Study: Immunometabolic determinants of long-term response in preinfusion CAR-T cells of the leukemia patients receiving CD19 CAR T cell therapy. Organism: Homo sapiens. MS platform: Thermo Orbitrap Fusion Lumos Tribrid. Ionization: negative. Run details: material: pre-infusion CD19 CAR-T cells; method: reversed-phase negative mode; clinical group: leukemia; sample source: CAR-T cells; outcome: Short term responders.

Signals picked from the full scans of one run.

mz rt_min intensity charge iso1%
148.919 0.05 8.1e4 - -
146.945 0.05 7.9e4 - -
185.934 0.05 7.1e4 - -
114.020 0.05 6.9e4 - -
100.954 0.05 6.1e4 - -
152.905 0.05 5.6e4 - -
146.942 0.05 5.0e4 - -
191.924 0.06 2.4e5 - -
201.686 0.06 1.6e5 - -
202.810 0.06 8.8e4 - -
201.352 0.06 8.4e4 - -
618.765 0.06 5.2e4 - -
404.847 0.07 2.0e5 - -
121.030 0.07 1.3e5 - -
196.895 0.07 1.3e5 - -
320.887 0.07 7.9e4 - -
141.031 0.07 7.2e4 - -
472.834 0.07 6.9e4 - -
311.975 0.07 5.7e4 - -
154.015 0.07 5.5e4 - -
766.642 0.07 5.2e4 - -
139.015 0.07 5.1e4 - -
136.910 0.08 2.6e5 - -
472.761 0.08 2.3e5 - -
258.916 0.08 2.0e5 - -
182.897 0.08 1.7e5 - -
298.835 0.08 1.4e5 - -
324.835 0.08 9.2e4 - -
546.690 0.08 9.1e4 - -
138.907 0.08 8.0e4 - -
135.045 0.08 7.5e4 - -
325.834 0.08 6.7e4 - -
300.832 0.08 5.7e4 - -
538.748 0.08 5.5e4 - -
152.036 0.11 5.9e4 - -
138.020 0.12 7.5e4 - -
202.109 0.13 5.9e4 - -
112.999 0.14 3.7e5 1 4
149.025 0.14 6.3e4 - -
112.015 0.14 5.5e4 - -
202.106 0.15 8.6e4 - -
137.025 0.15 6.6e4 - -
362.784 0.16 5.3e4 - -
202.115 0.17 5.4e4 - -
126.881 0.21 5.4e4 - -
126.905 0.22 2.7e5 - -
202.058 0.22 1.8e5 - -
197.891 0.22 1.1e5 - -
494.790 0.22 1.1e5 - -
466.795 0.22 1.0e5 - -
601.718 0.22 9.8e4 1 26
667.705 0.22 8.7e4 - -
170.871 0.22 7.1e4 - -
159.887 0.22 5.3e4 - -
127.015 0.23 1.8e5 - -
113.025 0.23 8.1e4 - -
159.067 0.23 5.7e4 - -
128.010 0.23 5.6e4 - -
115.015 0.23 5.3e4 - -
202.475 0.24 9.3e4 - -
202.045 0.24 7.0e4 - -
443.758 0.24 6.7e4 - -
644.715 0.24 5.0e4 - -
117.929 0.24 2.9e5 - -
136.863 0.24 1.5e5 - -
135.902 0.24 1.1e5 - -
112.999 0.27 3.5e5 - -
202.110 0.27 9.1e4 - -
656.716 0.29 8.2e4 1 34
521.774 0.30 1.9e5 - -
202.472 0.30 1.1e5 - -
420.790 0.30 7.0e4 - -
611.718 0.30 6.9e4 - -
452.790 0.30 6.7e4 - -
457.784 0.30 6.6e4 - -
324.846 0.30 6.3e4 - -
716.645 0.30 5.1e4 - -
178.292 0.30 5.0e4 - -
112.999 0.32 3.4e5 - -
202.061 0.33 2.4e5 - -
114.934 0.33 1.5e5 - -
201.685 0.36 1.6e5 - -
202.810 0.36 5.7e4 - -
202.058 0.37 2.2e5 - -
112.999 0.41 3.4e5 - -
197.903 0.42 3.6e5 - -
192.929 0.42 1.9e5 - -
111.020 0.42 1.3e5 - -
199.900 0.42 1.2e5 - -
202.475 0.42 1.1e5 - -
143.936 0.42 9.9e4 - -
190.889 0.42 9.2e4 - -
137.036 0.42 7.7e4 - -
158.893 0.42 7.3e4 - -
141.913 0.42 6.6e4 - -
164.896 0.42 6.0e4 - -
246.864 0.42 5.5e4 - -
511.792 0.42 5.5e4 - -
467.786 0.42 5.3e4 - -
135.902 0.43 3.7e5 - -
